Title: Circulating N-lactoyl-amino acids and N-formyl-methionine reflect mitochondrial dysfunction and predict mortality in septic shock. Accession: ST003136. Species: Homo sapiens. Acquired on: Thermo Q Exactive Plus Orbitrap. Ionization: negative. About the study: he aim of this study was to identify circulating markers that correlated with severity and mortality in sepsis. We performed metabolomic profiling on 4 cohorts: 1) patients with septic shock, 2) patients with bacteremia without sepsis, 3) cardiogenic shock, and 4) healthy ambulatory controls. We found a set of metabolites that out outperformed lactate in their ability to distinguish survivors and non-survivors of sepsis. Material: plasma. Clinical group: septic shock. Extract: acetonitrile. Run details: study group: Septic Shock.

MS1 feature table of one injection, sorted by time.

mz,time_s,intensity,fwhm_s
268.065,198,1.8e5,9
158.939,198,1.8e5,16
395.208,198,1.6e5,13
257.176,198,1.6e5,9
271.041,198,1.6e5,12
176.961,198,1.3e5,8
134.865,198,1.2e5,37
386.716,198,1.2e5,10
263.084,198,1.2e5,7
249.088,198,1.0e5,15
175.001,198,9.9e4,9
326.107,198,9.6e4,11
330.754,198,9.6e4,12
463.092,198,8.8e4,25
279.112,198,8.7e4,6
214.837,198,8.6e4,9
225.065,198,8.6e4,7
178.072,198,7.4e4,7
151.022,198,7.4e4,9
96.290,198,7.3e4,9
167.021,198,6.5e4,6
200.987,198,6.5e4,14
125.900,198,6.3e4,13
291.083,198,6.3e4,13
195.051,198,6.2e4,13
384.897,198,5.9e4,5
382.721,198,5.8e4,8
493.281,198,5.3e4,12
164.840,199,4.9e5,13
199.038,199,4.9e5,8
220.971,199,4.0e5,15
200.034,199,3.2e5,8
173.004,199,2.8e5,8
495.297,199,2.2e5,16
149.025,199,2.0e5,10
293.176,199,1.9e5,15
201.035,199,1.9e5,6
530.119,199,1.8e5,13
208.061,199,1.4e5,14
166.984,199,1.3e5,9
